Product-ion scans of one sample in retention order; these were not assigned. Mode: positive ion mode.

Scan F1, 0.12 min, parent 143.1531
59.0675:115
83.0039:115
84.0796:178
84.0861:178
101.0126:178
101.1049:293
101.1120:178
125.0943:115
143.1502:586
143.1570:1000

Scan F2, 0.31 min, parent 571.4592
189.0471:56
509.8333:130
554.4362:130
571.4586:1000
571.4653:444

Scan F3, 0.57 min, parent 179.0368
56.0154:322
59.0491:322
59.0675:322
72.0447:645
73.0278:322
79.9546:322
91.0538:322
100.9685:322
117.0913:322
119.0441:645
120.0529:322
120.9758:322
161.0607:1000
179.0404:1000

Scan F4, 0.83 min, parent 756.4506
170.1377:52
195.0970:52
657.8694:52
662.0907:52
664.7582:52
671.7892:52
692.1557:52
721.4265:103
756.4435:577
756.4552:1000

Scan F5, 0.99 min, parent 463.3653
430.0783:140
430.0871:217
446.1060:140
446.1119:356
446.1179:497
446.1298:287
463.3661:783
463.3722:1000

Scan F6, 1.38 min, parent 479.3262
88.1050:54
88.1156:54
96.0590:54
223.0513:54
245.1182:54
274.2150:54
314.8997:54
349.2289:54
358.9568:54
372.0952:54
373.9863:54
375.0007:54
377.7637:54
405.2174:54
417.0950:54
479.3194:1000

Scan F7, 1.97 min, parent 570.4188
177.1077:39
227.2065:78
553.3778:78
570.4178:1000
570.4246:764

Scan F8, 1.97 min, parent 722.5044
104.1043:46
602.8145:46
604.2897:46
607.5659:46
620.7029:46
630.7259:46
634.9235:46
640.7505:46
660.2415:46
660.6954:46
722.4970:903
722.5122:1000

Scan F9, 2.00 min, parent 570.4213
553.3745:230
570.4212:1000

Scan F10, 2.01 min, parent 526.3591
327.1949:328
425.1988:328
468.2939:836
468.3031:1000
468.3092:836
468.3214:836
509.3599:328
509.3949:328
509.4045:672

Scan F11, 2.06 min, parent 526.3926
327.2007:265
468.2948:129
509.3927:200
526.3851:535
526.3916:1000

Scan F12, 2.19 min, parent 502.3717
109.1048:44
361.2655:89
361.2816:182
461.1761:89
485.3268:182
485.3424:227
502.3659:725
502.3723:1000

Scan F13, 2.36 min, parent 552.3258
494.3017:217
494.3174:391
535.3307:109
535.4189:109
552.3184:946
552.3284:1000

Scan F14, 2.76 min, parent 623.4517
614.9158:93
623.4520:1000
623.4590:907

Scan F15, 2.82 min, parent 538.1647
147.0695:49
281.0540:152
417.0403:152
503.4178:98
505.1089:152
521.1236:201
521.3817:49
523.9949:49
527.9091:49
529.3742:49
538.1615:902
538.1681:1000

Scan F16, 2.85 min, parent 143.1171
82.9984:161
84.0806:129
101.0107:129
101.1059:129
101.1102:98
102.0914:63
143.1176:1000

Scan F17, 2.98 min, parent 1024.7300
527.7681:80
919.2684:80
1024.7325:1000

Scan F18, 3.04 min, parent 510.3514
59.0665:44
184.0740:138
251.1994:44
279.2289:44
397.2065:44
431.2199:44
450.8405:44
465.2426:44
466.9630:44
475.3785:44
510.3470:1000

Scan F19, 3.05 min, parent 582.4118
523.3492:203
523.4139:70
524.3388:310
524.3517:720
524.3582:693
524.3647:1000
544.3290:103
552.3123:103
582.4131:750

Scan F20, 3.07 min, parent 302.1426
60.0489:43
163.0791:43
285.2008:43
285.2294:67
285.2724:22
302.1429:1000

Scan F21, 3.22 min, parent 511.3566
59.0707:23
104.1102:23
184.0836:46
349.0714:23
349.3882:23
389.2999:23
410.1766:23
453.1777:46
511.3531:1000
511.3595:654

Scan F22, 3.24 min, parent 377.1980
295.1837:246
295.1886:286
295.1934:411
295.2031:246
336.2147:246
336.2251:331
336.2302:206
377.1989:1000

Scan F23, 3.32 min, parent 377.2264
156.1342:348
156.1413:250
156.1484:152
272.9494:98
295.1891:98
295.2037:152
336.2205:98
377.2270:1000

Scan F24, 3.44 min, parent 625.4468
59.0609:57
563.2969:57
563.8839:57
565.1629:115
565.3140:57
625.4434:1000
625.4539:943

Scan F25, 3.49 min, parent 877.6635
221.1396:65
222.1198:65
780.9141:65
785.4494:65
794.4995:65
815.4402:65
816.1263:129
877.6601:1000

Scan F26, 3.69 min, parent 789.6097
177.1060:65
789.6046:1000
789.6204:1000

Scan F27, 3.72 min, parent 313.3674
60.0629:52
149.0206:103
235.1221:103
246.2300:103
264.2399:103
313.3673:1000

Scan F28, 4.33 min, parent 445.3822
59.0652:687
59.0695:252
60.0662:123
429.0770:190
445.3813:816
445.3873:1000

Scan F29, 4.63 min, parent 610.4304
355.0596:228
417.3582:190
417.3697:306
557.3771:116
610.4255:1000
610.4395:690

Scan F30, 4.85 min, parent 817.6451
177.1094:26
815.4960:56
817.6400:1000
817.6561:561

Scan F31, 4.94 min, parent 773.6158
773.4380:43
773.4970:45
773.5677:243
773.5992:1000
773.6188:959
773.6464:136
773.6620:132
773.8428:21
773.9175:21
773.9411:43
774.0472:21

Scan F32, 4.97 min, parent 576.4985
187.1477:47
279.2260:383
279.2354:383
541.4476:93
559.4567:238
559.4700:285
559.4834:238
576.4910:575
576.4977:1000

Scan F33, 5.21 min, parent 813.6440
497.7156:65
813.6375:1000
813.6536:994

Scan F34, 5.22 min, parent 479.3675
88.1092:231
88.1119:612
89.1187:306
297.2189:149
350.2123:149
406.2823:149
479.3633:1000

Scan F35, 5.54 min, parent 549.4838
540.8957:500
540.9056:598
549.4829:1000

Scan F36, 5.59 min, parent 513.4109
124.0768:44
410.0099:44
428.1060:44
504.8678:89
513.4053:636
513.4149:1000

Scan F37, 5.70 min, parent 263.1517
104.9884:769
104.9912:1000
113.0581:577
132.1404:577
180.9831:385
245.2221:385

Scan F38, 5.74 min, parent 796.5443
734.9891:114
752.7651:114
778.5239:114
794.1060:114
796.5366:1000
796.5445:886
796.5525:709

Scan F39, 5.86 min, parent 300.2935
133.0858:122
177.1116:78
283.1688:561
283.1759:1000
283.3139:39
284.9166:39

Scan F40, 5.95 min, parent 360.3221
59.0706:49
83.0526:49
88.1157:49
163.0787:98
199.1578:49
228.9841:49
229.1380:49
256.9825:49
268.2816:49
283.1924:49
298.0159:49
298.1476:49
299.2904:49
300.2910:49
360.3184:652
360.3265:1000

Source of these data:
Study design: Plasma lipidomics of women with cervical intraepithelial neoplasia grades 1 and 2/3, cervical cancer, and healthy controls. The study asks how plasma lipids change along progression from normal to precancer to cancer.
Preparation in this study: Plasma lipid extraction; UPLC (ACQUITY H-Class) coupled to TripleTOF 5600 mass spectrometer.
Run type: pooled QC
Study: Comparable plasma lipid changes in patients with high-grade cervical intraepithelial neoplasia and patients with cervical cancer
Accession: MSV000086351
